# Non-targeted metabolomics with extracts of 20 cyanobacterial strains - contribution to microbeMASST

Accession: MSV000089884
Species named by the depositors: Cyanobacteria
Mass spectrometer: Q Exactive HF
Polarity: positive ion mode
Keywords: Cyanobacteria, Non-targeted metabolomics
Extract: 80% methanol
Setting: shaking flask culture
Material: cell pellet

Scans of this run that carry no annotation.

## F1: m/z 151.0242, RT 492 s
93.070:31 95.086:67 109.102:35 123.081:48 128.020:37 151.024:100

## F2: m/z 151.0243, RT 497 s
69.971:22 75.027:26 76.917:22 95.086:41 96.926:25 105.070:47 109.101:40 123.117:32 128.019:42 151.024:100

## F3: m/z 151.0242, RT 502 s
81.071:42 95.086:35 105.070:37 109.064:32 120.882:26 128.020:38 137.991:25 151.024:100

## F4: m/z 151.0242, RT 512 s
84.907:31 95.086:45 105.070:50 107.086:47 109.065:55 109.983:34 123.080:32 128.019:70 151.024:100

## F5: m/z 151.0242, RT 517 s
81.042:36 81.071:47 89.901:41 95.086:36 99.874:37 107.086:55 109.065:53 123.044:52 123.081:53 151.024:100

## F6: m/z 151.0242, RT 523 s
81.070:25 95.086:38 100.024:25 105.071:25 109.065:42 123.080:23 133.102:25 135.829:21 151.025:100

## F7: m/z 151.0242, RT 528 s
50.925:19 52.016:21 57.079:22 75.044:21 77.925:18 81.070:28 95.086:38 109.065:31 128.019:22 151.024:100

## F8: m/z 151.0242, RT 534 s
81.070:33 95.086:36 109.065:26 109.101:37 128.019:39 151.024:100

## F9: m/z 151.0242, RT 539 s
81.070:43 105.071:35 109.065:67 109.101:43 123.080:58 128.019:81 151.024:100

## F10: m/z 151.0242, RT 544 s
81.070:45 95.086:40 100.025:28 105.070:38 107.086:28 109.065:33 109.101:32 128.019:45 151.024:100

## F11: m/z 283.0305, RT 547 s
50.508:3 209.469:3 216.445:3 219.895:10 266.999:15 268.978:100

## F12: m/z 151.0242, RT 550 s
67.055:33 81.071:66 95.085:44 100.025:39 105.070:42 109.065:35 109.102:36 123.118:28 151.025:100

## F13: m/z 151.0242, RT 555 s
55.995:23 56.981:23 81.070:49 95.050:28 95.086:55 107.086:25 109.065:31 109.101:53 123.080:47 128.020:37 151.024:100

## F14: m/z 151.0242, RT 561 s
71.033:24 81.070:50 93.070:29 95.086:70 100.025:26 109.065:55 109.101:43 151.024:100

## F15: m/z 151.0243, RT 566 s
54.001:31 62.888:30 81.070:41 95.086:74 109.065:43 109.101:39 127.133:34 128.019:53 151.025:100

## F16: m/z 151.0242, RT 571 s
72.093:30 109.065:50 123.080:34 151.024:100

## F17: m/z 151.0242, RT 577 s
67.055:34 81.071:41 95.086:33 105.070:30 109.065:54 109.101:43 123.081:31 128.019:38 151.024:100

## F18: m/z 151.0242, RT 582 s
73.012:33 81.884:34 95.086:79 102.873:35 105.070:40 109.065:82 109.101:68 128.019:46 151.024:100

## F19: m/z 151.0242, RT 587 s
81.070:53 95.086:65 105.070:35 109.065:52 114.998:26 123.081:30 128.020:38 151.025:100

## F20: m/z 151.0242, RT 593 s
67.055:34 81.070:42 82.874:24 95.086:38 100.025:23 109.065:31 109.102:45 118.035:25 128.020:38 151.024:100

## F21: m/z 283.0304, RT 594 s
219.901:13 266.999:11 268.978:100

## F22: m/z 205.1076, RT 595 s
137.009:5 153.004:21 155.019:23 171.014:100 179.055:2 181.071:3 197.066:22

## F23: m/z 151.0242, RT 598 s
81.071:41 95.086:61 107.085:26 109.065:45 123.081:34 128.019:48 151.024:100

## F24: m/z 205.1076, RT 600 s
137.008:4 153.003:22 155.019:23 171.014:100 179.055:2 197.066:21

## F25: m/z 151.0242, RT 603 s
67.055:42 81.070:53 95.086:62 109.065:50 126.011:40 128.019:56 151.024:100

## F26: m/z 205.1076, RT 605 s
137.009:8 153.004:20 155.019:24 171.014:100 179.055:3 181.072:3 197.066:23

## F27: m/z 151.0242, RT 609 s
81.070:51 82.014:42 93.037:35 95.086:48 100.024:39 109.065:57 109.102:57 118.035:40 123.045:43 128.019:100 135.010:39 146.029:46 151.024:95

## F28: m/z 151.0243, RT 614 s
81.070:38 89.025:23 95.086:63 105.070:29 109.065:26 123.045:25 128.019:43 146.031:30 151.024:100

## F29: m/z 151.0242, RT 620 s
68.892:25 81.070:44 95.086:58 98.889:26 100.025:27 109.065:37 123.080:34 128.020:49 140.866:32 151.024:100

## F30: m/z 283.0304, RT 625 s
56.043:4 129.014:4 135.118:4 184.893:4 266.999:16 268.978:100

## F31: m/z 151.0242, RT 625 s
53.966:26 58.064:27 58.068:29 67.055:30 74.898:30 81.070:43 95.086:62 107.087:35 109.065:37 109.102:35 123.080:50 128.020:68 151.024:100

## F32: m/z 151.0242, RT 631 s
62.065:33 85.990:33 90.108:35 95.974:37 100.024:46 107.086:61 109.065:52 123.080:41 128.019:52 151.024:100

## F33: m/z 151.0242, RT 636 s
93.070:27 95.086:23 105.070:41 109.065:28 111.843:21 119.882:22 128.019:48 151.024:100

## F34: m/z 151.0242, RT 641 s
81.071:68 95.086:95 100.025:53 105.070:54 106.919:33 109.065:63 123.080:50 128.020:51 151.024:100

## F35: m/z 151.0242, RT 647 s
67.055:40 81.070:75 95.086:75 101.950:31 109.065:69 122.115:35 125.160:45 151.024:100

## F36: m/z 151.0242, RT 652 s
81.070:72 95.086:43 100.025:48 109.065:51 109.101:48 123.081:56 128.019:59 139.021:35 151.025:100

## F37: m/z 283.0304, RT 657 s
57.071:5 224.221:7 267.001:11 268.978:100 278.988:5

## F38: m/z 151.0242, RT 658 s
81.070:41 95.086:99 105.893:29 109.065:87 109.101:49 128.020:100 151.025:75

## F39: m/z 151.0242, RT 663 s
67.055:27 95.086:44 105.070:30 109.065:37 123.080:24 128.019:54 151.024:100

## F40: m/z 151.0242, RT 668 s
81.071:34 95.086:61 105.004:36 105.071:37 109.065:43 118.035:27 123.080:38 128.019:53 139.002:28 146.030:27 151.025:100

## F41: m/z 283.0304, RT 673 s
89.060:5 147.170:5 191.790:5 219.885:10 266.999:16 268.978:100

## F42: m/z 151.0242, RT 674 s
79.055:24 81.070:35 91.054:24 95.086:61 100.025:30 109.102:31 128.020:54 151.024:100

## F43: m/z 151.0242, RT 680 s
81.070:63 93.070:35 95.086:44 109.065:27 109.101:37 123.081:48 123.117:34 128.019:66 128.030:54 151.025:100

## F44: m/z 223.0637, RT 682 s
73.047:11 91.058:12 95.086:3 105.034:20 117.070:17 145.065:100 155.060:5 205.101:20 207.033:9 209.012:13 220.031:6 223.064:16

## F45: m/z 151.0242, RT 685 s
58.026:38 61.964:33 67.055:43 81.071:100 95.050:41 95.086:65 109.066:55 109.102:60 123.081:51 128.020:85 151.024:73

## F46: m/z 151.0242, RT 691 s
67.055:45 80.972:31 81.070:63 95.086:86 100.025:40 107.086:39 109.065:54 109.102:45 128.019:78 133.101:43 151.024:100

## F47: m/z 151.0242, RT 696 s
67.055:95 79.055:42 81.071:95 91.055:46 93.071:39 95.086:89 100.024:42 109.102:59 128.019:100 151.024:79

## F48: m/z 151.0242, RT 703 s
67.055:44 81.071:49 95.086:72 100.025:49 109.065:61 109.102:51 115.056:28 128.019:56 151.024:100

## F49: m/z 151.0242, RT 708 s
67.055:47 81.070:76 95.049:55 95.086:99 109.065:91 110.133:44 118.035:42 123.013:39 123.081:39 128.019:63 151.024:100

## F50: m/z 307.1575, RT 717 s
71.993:5 197.012:35 198.991:19 210.991:10 213.007:44 214.986:54 217.001:7 225.043:18 229.001:100 230.981:6 232.996:20 239.058:14 241.038:15 247.011:25 255.054:11 257.032:21 289.108:8 307.159:8

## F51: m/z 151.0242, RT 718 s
67.055:43 81.070:43 87.941:30 95.086:93 105.070:46 109.065:65 109.101:56 123.081:56 128.019:82 151.026:100

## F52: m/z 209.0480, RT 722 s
81.070:31 95.086:46 203.938:43 209.048:100

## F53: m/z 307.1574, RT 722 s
197.012:28 198.991:23 210.990:9 213.007:41 214.986:62 219.935:13 225.042:19 228.977:7 229.002:100 230.981:6 232.996:19 239.058:14 241.038:14 247.012:31 255.052:15 257.005:6 257.031:22 307.158:10

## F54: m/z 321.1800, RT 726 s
66.905:5 158.831:6 183.795:5 252.917:5 303.314:12 303.345:6 321.180:100

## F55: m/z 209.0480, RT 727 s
81.070:63 95.086:45 97.103:46 109.043:43 209.048:100

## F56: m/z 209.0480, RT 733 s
69.070:34 73.948:27 81.071:31 207.033:30 209.048:100

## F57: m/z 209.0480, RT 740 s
81.070:100 95.086:56 119.078:28 145.101:36 179.084:49 194.109:61 209.048:78

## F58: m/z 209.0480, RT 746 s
66.051:30 69.931:31 116.155:28 209.049:100

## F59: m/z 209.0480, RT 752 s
55.055:31 67.055:32 69.070:69 81.070:66 93.070:52 95.086:49 97.066:42 107.086:48 121.101:38 135.117:100 194.111:49 209.047:65

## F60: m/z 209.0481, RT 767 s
69.070:69 90.003:51 93.070:69 102.027:52 203.937:63 209.047:100
